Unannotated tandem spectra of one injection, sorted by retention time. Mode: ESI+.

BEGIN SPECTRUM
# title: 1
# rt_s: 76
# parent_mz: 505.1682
#m/z,intensidad [%]
137.0603,4
175.0389,5
183.0979,9
199.0662,5
301.0491,5
305.0728,5
343.1255,10
377.0858,4
438.0796,5
505.1683,100
END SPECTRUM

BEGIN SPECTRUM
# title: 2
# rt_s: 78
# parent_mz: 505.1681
#m/z,intensidad [%]
175.0371,16
255.1480,4
505.1688,100
END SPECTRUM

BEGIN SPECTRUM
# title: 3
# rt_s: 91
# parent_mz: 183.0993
#m/z,intensidad [%]
79.0540,11
91.0540,27
95.0494,10
97.9685,16
109.0645,5
113.9637,11
119.0488,8
123.0436,100
124.0504,8
137.0599,71
END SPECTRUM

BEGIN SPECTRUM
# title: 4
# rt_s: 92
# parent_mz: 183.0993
#m/z,intensidad [%]
81.0701,13
91.0542,23
95.0491,7
97.9680,18
109.0659,16
113.9625,13
118.9420,6
119.0484,10
123.0443,100
137.0588,78
END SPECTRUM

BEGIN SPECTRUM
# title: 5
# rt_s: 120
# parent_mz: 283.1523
#m/z,intensidad [%]
147.0925,9
179.0374,13
197.0495,25
203.0386,9
215.0598,9
221.0482,18
223.0951,15
239.0587,27
257.0679,25
283.1506,100
END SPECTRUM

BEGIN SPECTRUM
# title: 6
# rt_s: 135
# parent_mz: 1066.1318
#m/z,intensidad [%]
223.0947,7
291.0876,8
445.1106,100
446.1091,18
622.0223,4
644.0111,69
645.0074,10
END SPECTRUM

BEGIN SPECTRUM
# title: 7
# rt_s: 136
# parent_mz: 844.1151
#m/z,intensidad [%]
123.0437,4
139.0400,32
165.0545,8
223.0939,94
224.0979,9
225.1076,12
291.0874,100
292.0882,14
423.1205,4
644.0099,7
END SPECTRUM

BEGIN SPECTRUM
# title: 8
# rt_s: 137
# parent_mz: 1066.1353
#m/z,intensidad [%]
291.0852,4
383.1329,6
445.1097,100
446.1198,8
447.1149,8
479.0897,5
622.0422,8
644.0133,78
645.0111,12
646.0219,4
END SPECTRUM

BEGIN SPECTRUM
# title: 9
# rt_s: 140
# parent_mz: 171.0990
#m/z,intensidad [%]
65.0404,8
68.9977,26
80.9934,6
108.0203,6
111.0074,100
122.0219,7
124.0142,7
126.0310,22
141.0541,22
151.0427,8
END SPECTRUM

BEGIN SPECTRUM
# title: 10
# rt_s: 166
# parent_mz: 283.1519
#m/z,intensidad [%]
98.9745,9
151.0424,8
167.0699,7
217.0398,10
225.1105,17
253.0864,12
265.1394,15
267.1597,16
281.1371,15
283.1505,100
END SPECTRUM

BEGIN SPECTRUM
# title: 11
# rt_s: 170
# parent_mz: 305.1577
#m/z,intensidad [%]
122.0369,11
123.0431,3
137.0597,100
138.0629,9
139.0405,2
151.0389,4
181.0635,3
207.0601,2
213.0897,3
305.1577,61
END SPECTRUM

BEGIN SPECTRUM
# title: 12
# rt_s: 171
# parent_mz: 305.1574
#m/z,intensidad [%]
94.0410,2
122.0354,6
123.0434,2
137.0596,57
138.0642,4
147.0448,2
151.0372,3
181.0630,2
213.0908,2
305.1572,100
END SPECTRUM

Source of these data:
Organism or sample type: Homo sapiens
Mass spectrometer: maXis
Study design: Untargeted metabolomics of human fecal and plasma samples, a subset of two larger datasets, matched between the two sample types.
Preparation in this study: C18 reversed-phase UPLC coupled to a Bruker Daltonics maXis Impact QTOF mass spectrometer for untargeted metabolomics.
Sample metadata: method: C18 RP-UPLC, Bruker maXis Impact
Project: ONR Fecal match - ONR Plasma match
